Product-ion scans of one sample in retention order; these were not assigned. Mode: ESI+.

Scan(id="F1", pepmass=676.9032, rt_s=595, mzs=np.array([158.9691, 200.9515, 226.9496, 227.9525, 265.9632, 294.9409, 336.9242, 339.0980, 404.9145, 405.9279, 472.9006, 474.9576, 540.8902, 640.9407]), intensities=np.array([31, 60, 40, 20, 20, 20, 79, 22, 100, 32, 45, 19, 32, 20]))

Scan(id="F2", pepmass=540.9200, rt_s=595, mzs=np.array([135.0083, 158.9610, 162.9355, 165.0891, 185.0924, 197.9697, 200.9525, 201.9508, 226.9512, 270.9833, 280.9872, 294.9511, 370.8839, 429.2040]), intensities=np.array([14, 11, 12, 11, 13, 18, 100, 18, 13, 11, 15, 13, 11, 12]))

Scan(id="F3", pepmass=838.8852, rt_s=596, mzs=np.array([158.9685, 174.9298, 226.9503, 294.9333, 311.9211, 362.9265, 364.9194, 430.9124, 432.9026, 461.0020, 498.9158, 566.8939, 583.8912, 701.0842]), intensities=np.array([16, 14, 88, 17, 15, 100, 21, 66, 14, 14, 39, 20, 15, 16]))

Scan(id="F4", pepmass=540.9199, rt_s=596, mzs=np.array([129.9855, 134.9998, 161.0197, 200.9501, 228.9589, 243.1264, 244.9451, 265.0907, 265.9663, 268.9639, 283.2722, 312.8814, 336.9265, 339.0852]), intensities=np.array([15, 8, 10, 100, 12, 7, 8, 7, 9, 8, 10, 7, 10, 8]))

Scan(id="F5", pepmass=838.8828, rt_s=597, mzs=np.array([135.0510, 222.9554, 226.9483, 265.1334, 294.9357, 362.9253, 363.9229, 430.9127, 431.9177, 498.8977, 518.2988, 566.8848, 636.8691, 662.5001]), intensities=np.array([12, 11, 65, 12, 17, 100, 19, 53, 20, 36, 13, 18, 13, 12]))

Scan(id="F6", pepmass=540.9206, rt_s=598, mzs=np.array([135.0019, 158.9608, 179.9752, 191.9089, 200.9506, 201.9568, 226.9518, 238.1043, 270.9789, 297.0903, 310.9243, 328.9131, 336.9279, 539.3363]), intensities=np.array([17, 10, 8, 8, 100, 8, 9, 12, 8, 7, 8, 8, 8, 9]))

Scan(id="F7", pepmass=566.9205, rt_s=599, mzs=np.array([90.9763, 158.9626, 185.0626, 226.9513, 227.9531, 236.8966, 292.8800, 294.9313, 295.1391, 295.9417, 324.0917, 345.0979, 362.8560, 500.2954]), intensities=np.array([6, 29, 4, 100, 11, 4, 5, 6, 4, 4, 4, 4, 4, 4]))

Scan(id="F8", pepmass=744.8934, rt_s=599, mzs=np.array([158.9628, 200.9508, 202.9485, 226.9487, 295.1596, 336.9277, 362.9305, 404.9189, 404.9701, 435.8636, 446.8932, 507.1427, 556.9079, 675.4634]), intensities=np.array([64, 90, 19, 58, 19, 100, 21, 35, 21, 19, 20, 18, 21, 19]))

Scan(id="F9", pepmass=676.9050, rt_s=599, mzs=np.array([200.9519, 226.9524, 228.9662, 265.9609, 268.9569, 270.9758, 336.9251, 393.3049, 404.9227, 422.2560, 423.1767, 547.4846, 615.5014, 625.7899]), intensities=np.array([100, 20, 16, 28, 25, 26, 40, 17, 25, 15, 15, 15, 16, 19]))

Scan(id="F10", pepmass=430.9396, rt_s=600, mzs=np.array([90.9774, 151.1359, 158.9627, 182.8947, 184.8892, 226.9525, 243.0591, 249.1534, 265.1112, 312.2933, 313.1925, 371.2092, 372.2375, 429.3131]), intensities=np.array([16, 10, 100, 9, 10, 47, 13, 11, 12, 10, 11, 10, 10, 15]))

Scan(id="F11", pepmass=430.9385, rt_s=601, mzs=np.array([90.9735, 123.0407, 158.9631, 159.9641, 174.9202, 184.8879, 226.9494, 264.1693, 311.2938, 312.3024, 313.2942, 317.1287, 366.1426, 429.3137]), intensities=np.array([20, 12, 100, 11, 9, 11, 38, 9, 9, 9, 9, 11, 10, 10]))

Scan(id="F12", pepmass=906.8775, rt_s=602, mzs=np.array([158.9621, 200.9518, 226.9531, 312.9886, 342.8684, 362.9252, 430.9148, 431.9036, 498.9039, 514.1719, 566.8095, 566.8934, 634.8484, 636.9010]), intensities=np.array([28, 12, 100, 18, 12, 48, 94, 12, 26, 15, 14, 17, 13, 13]))

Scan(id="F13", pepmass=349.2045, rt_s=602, mzs=np.array([240.2656, 248.1494, 252.1469, 287.1523, 315.1789, 347.1676, 347.6610]), intensities=np.array([90, 53, 45, 100, 79, 83, 83]))

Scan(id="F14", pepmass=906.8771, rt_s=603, mzs=np.array([158.9593, 226.9521, 265.9620, 333.2788, 362.9299, 420.9007, 430.9166, 441.2873, 498.9027, 499.9195, 505.0759, 566.8879, 576.4516, 830.8523]), intensities=np.array([17, 100, 17, 23, 76, 21, 58, 21, 39, 17, 16, 63, 19, 21]))

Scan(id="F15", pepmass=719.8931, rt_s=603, mzs=np.array([158.9604, 200.9486, 226.9522, 243.9433, 294.9382, 310.9274, 329.1570, 362.9376, 378.9117, 379.9188, 447.3912, 466.8743, 665.4479, 716.4659]), intensities=np.array([22, 14, 100, 28, 13, 13, 13, 14, 20, 14, 14, 13, 12, 16]))

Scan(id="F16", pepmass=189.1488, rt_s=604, mzs=np.array([108.9003, 118.9714, 128.9674, 132.0801, 133.0723, 134.0951, 135.0980, 145.0840, 148.1081, 149.1211, 150.1207, 158.1048, 171.0987, 174.1134]), intensities=np.array([8, 10, 18, 14, 16, 100, 26, 12, 14, 34, 15, 9, 13, 12]))

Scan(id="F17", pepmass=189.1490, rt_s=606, mzs=np.array([100.9513, 106.0635, 119.0736, 134.0963, 135.0999, 135.9740, 146.0952, 148.1325, 149.0811, 149.1192, 159.0900, 161.1070, 173.1093, 174.1201]), intensities=np.array([12, 17, 12, 100, 13, 12, 13, 14, 15, 65, 13, 11, 13, 17]))

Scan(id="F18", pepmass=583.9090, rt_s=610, mzs=np.array([107.9634, 158.9632, 174.9553, 200.9521, 206.8917, 226.9523, 242.9232, 243.9430, 395.9184, 427.3510, 472.9347, 549.3261, 581.3754, 582.3763]), intensities=np.array([26, 63, 26, 26, 30, 100, 69, 53, 25, 29, 26, 25, 36, 26]))

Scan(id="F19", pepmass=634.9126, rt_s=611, mzs=np.array([158.9630, 226.9513, 227.9616, 277.1442, 294.9391, 296.9474, 352.8908, 362.9267, 391.0939, 416.8835, 430.9108, 499.8552, 501.4672, 564.4293]), intensities=np.array([27, 100, 6, 5, 11, 5, 5, 17, 5, 5, 5, 6, 5, 6]))

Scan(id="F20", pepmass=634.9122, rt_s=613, mzs=np.array([158.9645, 226.9506, 227.0460, 227.9575, 228.9554, 294.9365, 296.9541, 319.2874, 362.9305, 366.9010, 408.9167, 430.9188, 469.3704, 495.8717]), intensities=np.array([38, 100, 8, 11, 5, 8, 5, 4, 5, 5, 6, 5, 5, 4]))

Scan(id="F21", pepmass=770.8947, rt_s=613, mzs=np.array([226.9514, 227.9532, 265.9628, 272.9194, 294.9406, 323.1610, 362.9260, 364.9785, 430.9195, 431.0078, 431.9263, 566.8752, 570.8444, 586.6051]), intensities=np.array([100, 23, 16, 12, 23, 15, 55, 11, 56, 14, 14, 11, 11, 11]))

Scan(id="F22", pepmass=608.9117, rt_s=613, mzs=np.array([135.0029, 158.9632, 200.9507, 203.1301, 216.9205, 226.9517, 242.9354, 265.9547, 268.9347, 270.9765, 287.9590, 336.9207, 339.0285, 393.3009]), intensities=np.array([12, 10, 100, 11, 10, 28, 12, 10, 9, 14, 12, 11, 10, 11]))

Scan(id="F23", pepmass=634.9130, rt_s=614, mzs=np.array([90.9745, 158.9639, 221.1178, 226.9517, 227.9580, 228.9538, 294.9436, 362.8641, 362.9289, 423.3123, 432.8363, 574.4850, 575.4666, 632.5248]), intensities=np.array([8, 29, 7, 100, 13, 7, 12, 6, 16, 7, 6, 7, 8, 8]))

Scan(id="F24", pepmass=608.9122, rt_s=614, mzs=np.array([90.9802, 135.0054, 200.9517, 226.9506, 227.9557, 245.0651, 252.8715, 265.9731, 268.9394, 270.9734, 320.8614, 336.9281, 378.9403, 488.8375]), intensities=np.array([11, 22, 100, 17, 13, 11, 15, 11, 14, 23, 11, 22, 13, 11]))

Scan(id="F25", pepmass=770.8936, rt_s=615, mzs=np.array([147.0027, 158.9610, 226.9519, 294.9391, 295.9410, 335.1547, 362.9262, 366.8889, 430.9125, 469.9260, 498.9010, 566.8902, 571.1430, 708.4519]), intensities=np.array([6, 14, 100, 17, 6, 6, 59, 6, 29, 7, 6, 6, 8, 7]))

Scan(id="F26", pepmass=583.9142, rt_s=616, mzs=np.array([106.9523, 158.9634, 189.0527, 200.9486, 216.9202, 218.9209, 226.9487, 228.9607, 242.9277, 243.9406, 244.9803, 311.9328, 332.8741, 580.7766]), intensities=np.array([15, 30, 14, 40, 20, 25, 100, 18, 26, 30, 27, 15, 15, 15]))

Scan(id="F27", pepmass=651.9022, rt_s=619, mzs=np.array([158.9630, 217.0999, 226.9523, 239.9703, 242.9639, 243.9419, 244.9315, 244.9770, 378.9445, 402.1446, 404.0425, 464.8594, 472.9180, 554.8260]), intensities=np.array([26, 14, 100, 18, 12, 21, 15, 16, 18, 18, 13, 13, 16, 13]))

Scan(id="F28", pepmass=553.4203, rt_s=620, mzs=np.array([158.9622, 200.9541, 214.9615, 216.9136, 226.9695, 263.2026, 264.2023, 265.9585, 312.1765, 313.1790, 351.1997, 550.6298, 551.3577, 551.6386]), intensities=np.array([10, 17, 11, 15, 13, 11, 11, 9, 14, 100, 10, 14, 15, 10]))

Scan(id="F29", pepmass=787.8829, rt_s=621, mzs=np.array([158.9664, 176.9558, 226.9519, 226.9864, 265.9747, 310.9047, 311.9339, 378.9188, 379.9142, 514.8889, 605.1146, 627.8790, 724.5314, 784.7117]), intensities=np.array([30, 15, 100, 18, 15, 15, 15, 35, 28, 16, 15, 15, 15, 16]))

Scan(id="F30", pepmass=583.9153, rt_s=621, mzs=np.array([107.9668, 149.0586, 175.9507, 200.9504, 226.9503, 237.1169, 243.9163, 243.9411, 244.9780, 250.1755, 298.9270, 315.1963, 379.1193, 525.4879]), intensities=np.array([12, 14, 11, 12, 100, 11, 11, 12, 18, 14, 13, 11, 11, 12]))

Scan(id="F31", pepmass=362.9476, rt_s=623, mzs=np.array([90.9790, 150.1294, 158.9650, 160.9672, 162.0598, 197.1077, 226.9499, 232.0598, 240.0520, 330.2864, 348.1801, 361.2397, 361.3593, 361.4312]), intensities=np.array([42, 27, 100, 35, 40, 32, 63, 37, 47, 45, 30, 37, 32, 26]))

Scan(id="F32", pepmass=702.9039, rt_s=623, mzs=np.array([90.9780, 129.9859, 158.9638, 226.9502, 229.0741, 254.9478, 270.1182, 294.9393, 362.9288, 363.9289, 389.2177, 430.9093, 503.3571, 504.3489]), intensities=np.array([6, 7, 16, 100, 6, 6, 7, 17, 25, 8, 6, 8, 7, 6]))

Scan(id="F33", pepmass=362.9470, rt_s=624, mzs=np.array([90.9772, 158.9631, 191.1492, 192.9971, 226.9526, 230.0574, 231.0546, 232.0554, 237.1200, 238.2553, 239.0854, 241.0559, 263.1480, 361.2085]), intensities=np.array([27, 100, 11, 16, 38, 24, 22, 28, 20, 22, 8, 18, 8, 28]))

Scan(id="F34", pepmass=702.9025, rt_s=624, mzs=np.array([158.9608, 192.1438, 226.9509, 227.9494, 228.9660, 294.9376, 326.9147, 336.9279, 360.9929, 362.9264, 363.9229, 430.9134, 498.8889, 633.8004]), intensities=np.array([17, 4, 100, 4, 4, 19, 4, 5, 5, 24, 5, 15, 5, 4]))

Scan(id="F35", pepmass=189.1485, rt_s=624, mzs=np.array([119.9651, 120.0807, 134.0954, 135.0959, 146.0969, 148.1154, 149.1183, 150.1232, 155.0735, 158.0918, 160.0899, 174.1178, 175.1151, 187.1367]), intensities=np.array([14, 15, 100, 20, 16, 16, 90, 17, 13, 13, 18, 15, 13, 16]))

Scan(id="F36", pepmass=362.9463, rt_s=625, mzs=np.array([90.9789, 142.1171, 158.9646, 180.1309, 186.9956, 208.1417, 225.0116, 226.9501, 230.0731, 232.0515, 242.0524, 315.1441, 347.2016, 361.2396]), intensities=np.array([16, 7, 100, 15, 15, 15, 9, 13, 22, 23, 15, 13, 18, 15]))

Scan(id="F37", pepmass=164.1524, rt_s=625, mzs=np.array([106.0681, 107.0709, 117.0557, 120.0824, 121.0859, 122.0979, 134.0952, 135.1041, 136.1058, 147.0876, 148.1127, 149.1197, 151.1290, 161.0991]), intensities=np.array([6, 11, 6, 24, 10, 6, 76, 100, 21, 6, 22, 34, 5, 6]))

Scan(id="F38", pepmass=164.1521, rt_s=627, mzs=np.array([91.0507, 92.0637, 107.0722, 116.9720, 119.0678, 120.0804, 122.0967, 134.0960, 135.1045, 136.1066, 137.1112, 148.1135, 149.1203, 150.1217]), intensities=np.array([6, 7, 6, 6, 7, 14, 12, 54, 100, 20, 6, 16, 19, 6]))

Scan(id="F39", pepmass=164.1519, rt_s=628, mzs=np.array([93.0705, 104.0485, 107.0717, 119.0742, 120.0794, 121.0890, 134.0957, 134.1393, 135.1037, 136.1069, 146.1041, 148.1128, 149.1198, 150.1234]), intensities=np.array([7, 6, 6, 6, 35, 11, 82, 6, 100, 17, 7, 32, 34, 7]))

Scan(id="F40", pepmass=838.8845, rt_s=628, mzs=np.array([143.0412, 158.9610, 226.9501, 244.1650, 265.9577, 294.9399, 362.9283, 430.9145, 431.9139, 437.1797, 472.9033, 498.8945, 568.8815, 835.0474]), intensities=np.array([12, 19, 100, 12, 22, 23, 45, 96, 17, 11, 12, 13, 11, 12]))

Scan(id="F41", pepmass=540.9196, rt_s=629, mzs=np.array([132.9859, 135.0037, 158.9670, 197.9667, 200.9520, 226.9529, 260.9604, 270.9809, 295.1798, 336.9222, 343.2331, 390.8610, 419.2673, 449.2687]), intensities=np.array([12, 19, 13, 13, 100, 24, 10, 13, 9, 9, 10, 10, 10, 9]))

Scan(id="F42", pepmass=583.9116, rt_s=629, mzs=np.array([106.9523, 158.9628, 175.9570, 200.9460, 226.9529, 243.9449, 270.9761, 294.9337, 319.0522, 341.9585, 526.2911, 530.8666, 581.3812, 582.3318]), intensities=np.array([18, 55, 15, 20, 100, 17, 23, 18, 16, 17, 18, 17, 19, 17]))

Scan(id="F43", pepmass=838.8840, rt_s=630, mzs=np.array([226.9512, 268.9647, 327.1471, 362.9234, 430.9148, 498.9002, 566.8896, 567.8931, 569.3911, 634.8795, 702.7445, 702.8616, 770.8532, 772.8619]), intensities=np.array([60, 15, 14, 36, 48, 36, 100, 16, 19, 51, 15, 48, 17, 15]))

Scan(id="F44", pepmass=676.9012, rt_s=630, mzs=np.array([191.0334, 200.9539, 226.9472, 268.9366, 270.9742, 294.9367, 336.9260, 404.9151, 412.8674, 430.9201, 447.9025, 472.9013, 540.8890, 655.6135]), intensities=np.array([20, 43, 29, 29, 22, 20, 100, 73, 20, 28, 41, 47, 36, 23]))

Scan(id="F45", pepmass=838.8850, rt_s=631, mzs=np.array([158.9629, 200.9464, 226.9509, 227.9543, 265.9679, 294.9394, 362.9260, 363.0990, 363.9322, 430.9137, 431.9166, 498.9075, 499.9086, 749.5509]), intensities=np.array([15, 11, 100, 15, 10, 24, 53, 10, 15, 59, 16, 25, 17, 10]))

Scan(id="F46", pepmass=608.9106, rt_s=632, mzs=np.array([90.9765, 135.0008, 181.0832, 200.9521, 200.9858, 226.9510, 243.9326, 253.8728, 270.9725, 294.9381, 336.9291, 378.9151, 379.9037, 607.4001]), intensities=np.array([9, 10, 9, 100, 12, 30, 10, 9, 14, 9, 16, 11, 9, 10]))

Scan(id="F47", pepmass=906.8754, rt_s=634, mzs=np.array([132.9673, 226.9514, 265.9652, 294.9427, 362.9268, 364.9206, 396.8912, 420.8857, 430.9170, 431.9090, 498.9004, 566.8839, 634.8958, 710.8643]), intensities=np.array([12, 76, 13, 12, 31, 14, 13, 14, 100, 17, 22, 41, 16, 12]))

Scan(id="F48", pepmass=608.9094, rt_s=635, mzs=np.array([135.0015, 158.9639, 184.8922, 200.9516, 203.1046, 226.9481, 265.9632, 270.9785, 334.8894, 336.9268, 337.9353, 467.3161, 521.8817, 576.4071]), intensities=np.array([29, 32, 15, 100, 16, 27, 19, 18, 15, 59, 15, 17, 16, 14]))

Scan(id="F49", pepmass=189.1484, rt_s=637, mzs=np.array([106.0687, 106.8983, 117.0700, 131.0587, 134.0939, 135.1021, 146.0915, 148.1145, 149.1176, 158.0911, 160.0943, 172.0960, 173.1078, 174.1332]), intensities=np.array([17, 18, 17, 20, 100, 19, 18, 17, 68, 18, 18, 20, 32, 20]))

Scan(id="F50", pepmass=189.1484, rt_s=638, mzs=np.array([120.0779, 121.0832, 134.0951, 148.1118, 149.1196, 149.1454, 150.1244, 158.0860, 159.0906, 160.1087, 172.0985, 174.1268, 175.1219, 175.1404]), intensities=np.array([16, 13, 100, 18, 41, 21, 15, 14, 17, 44, 17, 30, 15, 17]))

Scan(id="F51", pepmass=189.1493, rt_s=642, mzs=np.array([117.0687, 119.0755, 122.9637, 134.0961, 135.1014, 136.0967, 144.8707, 148.1155, 149.1195, 150.1215, 160.1130, 172.1102, 173.1053, 174.1176]), intensities=np.array([12, 14, 13, 100, 49, 15, 13, 15, 43, 14, 12, 16, 15, 17]))

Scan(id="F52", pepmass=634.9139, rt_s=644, mzs=np.array([158.9637, 218.9185, 226.9518, 227.9505, 228.9557, 265.9618, 293.1461, 294.9410, 314.0497, 362.9254, 367.1949, 430.9131, 437.7941, 599.4729]), intensities=np.array([32, 5, 100, 11, 5, 4, 4, 7, 6, 19, 4, 5, 5, 5]))

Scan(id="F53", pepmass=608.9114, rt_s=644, mzs=np.array([129.9934, 134.9995, 158.9646, 197.9643, 200.9530, 201.9514, 225.1041, 226.9542, 270.9725, 284.2899, 336.9191, 379.9210, 389.1522, 605.4863]), intensities=np.array([12, 10, 11, 11, 100, 10, 9, 24, 11, 11, 30, 9, 9, 11]))

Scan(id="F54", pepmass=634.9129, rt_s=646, mzs=np.array([45.0181, 155.0703, 158.9661, 160.9743, 226.9536, 227.9580, 228.9476, 239.9599, 277.1801, 294.9399, 310.8971, 362.9313, 503.8773, 631.5402]), intensities=np.array([5, 5, 29, 5, 100, 11, 5, 6, 6, 16, 6, 15, 5, 6]))

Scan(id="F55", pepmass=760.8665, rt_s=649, mzs=np.array([90.9785, 158.9645, 200.9533, 216.9212, 226.9509, 265.9591, 353.9022, 354.9101, 362.9225, 366.9115, 420.8815, 488.8851, 692.4807, 757.0093]), intensities=np.array([25, 23, 15, 20, 100, 15, 17, 15, 45, 17, 18, 20, 20, 15]))

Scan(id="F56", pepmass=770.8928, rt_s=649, mzs=np.array([226.9511, 268.2604, 294.9398, 298.0726, 334.1244, 352.9237, 362.9238, 363.9220, 430.9155, 498.8922, 542.3827, 566.8799, 636.2776, 699.5227]), intensities=np.array([100, 6, 18, 6, 7, 8, 61, 6, 35, 7, 6, 7, 6, 6]))

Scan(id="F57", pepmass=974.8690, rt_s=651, mzs=np.array([158.9612, 226.9517, 362.9244, 402.9545, 430.9171, 431.9200, 498.8976, 500.9059, 507.1298, 566.8934, 634.8741, 702.8708, 770.8575, 838.8239]), intensities=np.array([20, 100, 32, 18, 81, 29, 57, 18, 20, 45, 33, 20, 19, 21]))

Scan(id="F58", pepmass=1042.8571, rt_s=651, mzs=np.array([158.9645, 226.9508, 227.9527, 362.9268, 430.9135, 432.9273, 498.9016, 566.8961, 596.3923, 605.8976, 634.8754, 670.8943, 702.8635, 771.8618]), intensities=np.array([14, 100, 15, 23, 35, 16, 80, 24, 14, 16, 29, 15, 40, 15]))

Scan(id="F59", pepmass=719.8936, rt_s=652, mzs=np.array([129.9862, 158.9610, 226.9522, 307.9635, 310.9286, 311.9330, 312.0598, 362.9335, 380.9586, 388.8495, 440.3541, 531.8719, 645.5490, 675.0084]), intensities=np.array([21, 20, 100, 20, 26, 19, 19, 51, 30, 19, 21, 22, 20, 20]))

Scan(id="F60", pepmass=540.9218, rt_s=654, mzs=np.array([132.9896, 135.0044, 158.9663, 197.1084, 200.9520, 230.9251, 250.8470, 269.9392, 281.2111, 286.2227, 295.1566, 336.9262, 420.8632, 483.8911]), intensities=np.array([16, 13, 11, 12, 100, 13, 11, 12, 11, 11, 12, 20, 13, 14]))

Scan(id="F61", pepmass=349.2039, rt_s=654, mzs=np.array([91.0523, 216.9266, 267.0792, 293.1700, 347.1645]), intensities=np.array([100, 67, 98, 76, 96]))

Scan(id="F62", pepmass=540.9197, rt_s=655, mzs=np.array([200.9514, 214.0727, 226.9529, 227.9543, 235.1332, 249.1483, 265.9661, 270.9797, 294.1631, 309.2162, 336.9300, 368.8948, 380.9755, 494.3411]), intensities=np.array([100, 11, 17, 13, 14, 11, 24, 22, 16, 15, 40, 11, 14, 12]))

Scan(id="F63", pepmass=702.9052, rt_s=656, mzs=np.array([129.9815, 158.9647, 216.9173, 226.9518, 227.9547, 258.0238, 294.9397, 352.8976, 362.9278, 363.9278, 430.9167, 442.9048, 456.8768, 542.8975]), intensities=np.array([5, 14, 5, 100, 10, 5, 19, 8, 40, 5, 7, 5, 4, 5]))

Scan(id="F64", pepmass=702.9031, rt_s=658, mzs=np.array([158.9635, 216.9277, 226.9510, 228.9991, 233.1771, 285.1019, 294.9332, 362.9255, 364.9438, 430.9088, 432.9182, 498.9204, 561.3640, 570.4919]), intensities=np.array([15, 8, 100, 4, 4, 4, 17, 31, 5, 7, 5, 6, 4, 4]))

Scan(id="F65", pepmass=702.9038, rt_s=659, mzs=np.array([158.9614, 179.9620, 226.9519, 294.9377, 324.1949, 359.1420, 362.9237, 430.9135, 431.9244, 448.9519, 465.0245, 480.8341, 596.5071, 619.4174]), intensities=np.array([20, 4, 100, 19, 3, 3, 41, 4, 4, 3, 5, 3, 4, 4]))

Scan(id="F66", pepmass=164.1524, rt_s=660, mzs=np.array([106.0638, 107.0698, 108.0889, 118.0691, 120.0796, 121.0850, 125.0795, 134.0937, 135.1019, 136.1086, 137.1085, 148.1127, 149.1187, 150.1236]), intensities=np.array([9, 18, 8, 9, 26, 21, 9, 65, 100, 32, 9, 13, 12, 8]))

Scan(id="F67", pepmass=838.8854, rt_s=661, mzs=np.array([226.9505, 293.1339, 294.9349, 362.9231, 363.9213, 364.9241, 429.9357, 430.9090, 498.1493, 498.9008, 499.8856, 530.8426, 566.8879, 568.9644]), intensities=np.array([95, 8, 33, 52, 17, 8, 8, 100, 8, 42, 8, 8, 8, 8]))

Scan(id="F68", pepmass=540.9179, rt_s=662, mzs=np.array([129.9842, 135.0005, 158.9619, 199.0010, 200.9525, 216.9263, 226.9478, 235.0098, 265.9671, 268.9321, 270.9725, 394.8683, 469.3390, 484.3010]), intensities=np.array([26, 32, 15, 18, 100, 13, 21, 12, 13, 12, 15, 13, 14, 13]))

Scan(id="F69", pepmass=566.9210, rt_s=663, mzs=np.array([90.9763, 158.9637, 159.9707, 174.9336, 211.0952, 226.9509, 226.9877, 227.9586, 228.9564, 294.9372, 366.9091, 505.3210, 563.3900, 563.8625]), intensities=np.array([4, 35, 3, 4, 3, 100, 4, 5, 6, 13, 4, 5, 4, 5]))

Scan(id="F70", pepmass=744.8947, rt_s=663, mzs=np.array([117.0945, 158.9643, 158.9918, 200.9550, 226.9509, 364.0479, 404.9186, 406.9435, 469.9174, 472.9055, 474.9331, 537.8952, 540.8992, 608.8798]), intensities=np.array([23, 32, 21, 42, 96, 22, 100, 21, 26, 74, 59, 25, 36, 32]))

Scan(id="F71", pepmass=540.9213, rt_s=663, mzs=np.array([129.9869, 132.9886, 135.0039, 158.9629, 200.9532, 202.9958, 226.9461, 237.0991, 239.9762, 270.9821, 336.9330, 347.1979, 367.8894, 478.2515]), intensities=np.array([13, 10, 44, 17, 100, 9, 12, 11, 9, 13, 10, 12, 10, 12]))

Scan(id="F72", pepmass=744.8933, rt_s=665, mzs=np.array([158.9651, 200.9515, 226.9506, 228.9566, 265.9609, 336.9288, 362.9278, 404.9206, 406.9478, 430.9052, 446.9194, 472.8959, 582.8937, 605.9032]), intensities=np.array([27, 51, 59, 17, 24, 100, 22, 29, 18, 29, 24, 20, 22, 17]))

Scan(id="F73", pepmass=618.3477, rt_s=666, mzs=np.array([121.0992, 226.9509, 279.1887, 283.1164, 315.0618, 331.2174, 333.0708, 335.0648, 521.2252, 522.2313, 523.2248, 524.2255, 525.2241, 557.5518]), intensities=np.array([18, 47, 18, 19, 21, 19, 28, 28, 100, 98, 63, 27, 17, 17]))

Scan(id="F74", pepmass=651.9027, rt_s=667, mzs=np.array([90.9763, 135.0030, 197.9781, 200.9533, 226.0245, 226.9505, 243.9369, 294.9341, 313.1965, 336.9336, 352.9019, 362.9301, 421.2630, 649.4892]), intensities=np.array([13, 11, 13, 17, 11, 100, 26, 11, 11, 13, 15, 12, 11, 11]))

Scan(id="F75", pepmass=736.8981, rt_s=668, mzs=np.array([158.9674, 200.9516, 204.0328, 226.9520, 270.9761, 336.9315, 354.0613, 360.2370, 362.9323, 430.9154, 530.8605, 634.8532, 702.8800, 708.8495]), intensities=np.array([24, 20, 22, 100, 22, 20, 21, 24, 21, 29, 25, 38, 25, 20]))

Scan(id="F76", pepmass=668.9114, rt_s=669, mzs=np.array([158.9653, 226.9547, 270.9702, 271.1242, 311.2943, 354.8940, 362.9251, 396.8694, 430.9142, 462.8785, 517.4496, 566.8790, 573.5204, 598.2554]), intensities=np.array([12, 100, 13, 24, 14, 13, 48, 13, 23, 13, 15, 19, 15, 14]))

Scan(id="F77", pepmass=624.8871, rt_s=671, mzs=np.array([104.9918, 135.0029, 158.9590, 200.9491, 201.1156, 216.9228, 218.9221, 226.9495, 266.9652, 282.0058, 284.9142, 296.3132, 336.9261, 352.9031]), intensities=np.array([18, 18, 31, 53, 18, 37, 18, 100, 18, 16, 19, 19, 24, 17]))

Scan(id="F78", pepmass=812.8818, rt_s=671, mzs=np.array([158.9625, 200.9548, 226.9510, 268.9557, 337.9301, 404.9137, 472.9002, 498.9147, 537.9167, 540.9024, 566.9190, 608.8746, 609.9092, 676.8627]), intensities=np.array([28, 39, 100, 25, 25, 24, 40, 26, 26, 41, 23, 42, 29, 41]))

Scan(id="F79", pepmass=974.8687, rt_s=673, mzs=np.array([158.9661, 226.9520, 244.0197, 294.9376, 362.9298, 363.9420, 430.9169, 431.9090, 498.9016, 500.9512, 566.8893, 634.8741, 636.8826, 702.8709]), intensities=np.array([19, 55, 19, 29, 34, 19, 100, 25, 55, 20, 50, 42, 20, 37]))

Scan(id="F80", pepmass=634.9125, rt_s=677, mzs=np.array([158.9650, 161.0159, 216.9181, 226.9523, 227.9555, 228.9555, 289.0414, 294.9433, 295.9645, 351.1850, 362.9259, 364.9216, 379.2253, 430.9185]), intensities=np.array([22, 3, 3, 100, 3, 3, 3, 10, 5, 4, 4, 3, 3, 5]))

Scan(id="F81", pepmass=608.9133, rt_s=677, mzs=np.array([158.9675, 200.9534, 211.0405, 226.9547, 253.1029, 265.9684, 270.9757, 275.1636, 336.9315, 362.9165, 430.9137, 447.9258, 473.2341, 475.2624]), intensities=np.array([12, 100, 10, 9, 10, 12, 22, 9, 11, 9, 10, 12, 9, 9]))

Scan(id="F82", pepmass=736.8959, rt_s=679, mzs=np.array([226.9520, 294.9420, 362.9287, 396.8966, 404.9220, 430.9144, 464.8753, 498.9143, 566.8931, 582.8655, 634.8285, 665.5792, 682.7917, 702.8633]), intensities=np.array([100, 32, 59, 20, 20, 39, 27, 29, 27, 20, 22, 33, 21, 25]))

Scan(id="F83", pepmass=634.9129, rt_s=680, mzs=np.array([90.9800, 137.0594, 158.9639, 226.9517, 228.9643, 294.9372, 307.9460, 362.9261, 363.0000, 406.8907, 411.1935, 420.8911, 430.9036, 632.6140]), intensities=np.array([4, 3, 16, 100, 4, 12, 3, 8, 3, 3, 3, 3, 3, 3]))

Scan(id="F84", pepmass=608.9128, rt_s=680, mzs=np.array([107.9674, 158.9564, 200.9504, 203.0222, 226.9553, 239.0179, 244.9401, 265.9600, 268.9288, 293.1423, 303.8942, 336.9229, 362.9246, 543.3107]), intensities=np.array([9, 12, 100, 12, 16, 12, 10, 15, 10, 11, 10, 29, 15, 10]))

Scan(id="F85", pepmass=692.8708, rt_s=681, mzs=np.array([200.9528, 216.9240, 217.9182, 226.9498, 285.0080, 294.9472, 336.9296, 352.8978, 362.9239, 422.8614, 430.9137, 472.8932, 483.3696, 596.8291]), intensities=np.array([31, 42, 18, 100, 21, 17, 22, 34, 32, 16, 18, 17, 18, 16]))

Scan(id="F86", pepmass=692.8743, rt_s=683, mzs=np.array([159.9637, 200.9548, 216.9189, 216.9478, 221.1184, 226.9542, 265.9623, 353.9152, 362.9280, 366.8948, 420.8754, 472.9207, 542.8725, 560.3959]), intensities=np.array([17, 33, 33, 22, 18, 100, 17, 17, 19, 17, 14, 17, 15, 15]))

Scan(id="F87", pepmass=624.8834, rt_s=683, mzs=np.array([90.9766, 158.9621, 200.9524, 216.9227, 217.0826, 218.9201, 226.9498, 336.9346, 352.9032, 370.1652, 420.8970, 465.8948, 502.8916, 555.3427]), intensities=np.array([17, 23, 42, 41, 19, 37, 100, 15, 21, 19, 17, 19, 16, 18]))

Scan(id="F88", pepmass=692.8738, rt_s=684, mzs=np.array([158.9671, 200.9545, 216.9231, 226.9511, 294.9432, 335.2633, 336.9272, 352.8993, 362.9186, 410.8774, 420.8857, 422.8791, 461.3353, 547.4920]), intensities=np.array([17, 70, 31, 100, 40, 19, 19, 40, 39, 24, 23, 18, 18, 18]))

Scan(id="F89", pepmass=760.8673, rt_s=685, mzs=np.array([90.9740, 158.9626, 200.9511, 226.9498, 270.9820, 336.9253, 352.8990, 354.8906, 362.9314, 420.8836, 422.8908, 430.9061, 556.8732, 726.9133]), intensities=np.array([11, 26, 25, 100, 17, 17, 22, 12, 26, 25, 11, 11, 11, 12]))

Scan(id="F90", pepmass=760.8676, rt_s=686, mzs=np.array([168.9545, 216.9217, 226.9499, 336.9272, 352.8887, 362.9147, 404.9229, 420.8815, 488.8742, 490.8669, 557.8717, 566.8795, 624.8455, 758.4178]), intensities=np.array([16, 21, 100, 15, 23, 29, 21, 29, 28, 25, 24, 17, 20, 15]))

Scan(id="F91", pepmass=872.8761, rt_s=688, mzs=np.array([158.9571, 226.9519, 227.9589, 362.9266, 364.2000, 430.9123, 430.9582, 498.9012, 515.8712, 566.8888, 598.8538, 634.9100, 735.8109, 736.8237]), intensities=np.array([29, 100, 44, 48, 28, 56, 29, 29, 28, 57, 38, 32, 39, 33]))

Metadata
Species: Acropora yongei
MS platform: maXis
Study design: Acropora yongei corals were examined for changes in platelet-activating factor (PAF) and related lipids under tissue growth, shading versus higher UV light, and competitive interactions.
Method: C18 UPLC, positive ESI, maXis Q-TOF
Extract: 70% methanol
Material: coral tissue extract
Title: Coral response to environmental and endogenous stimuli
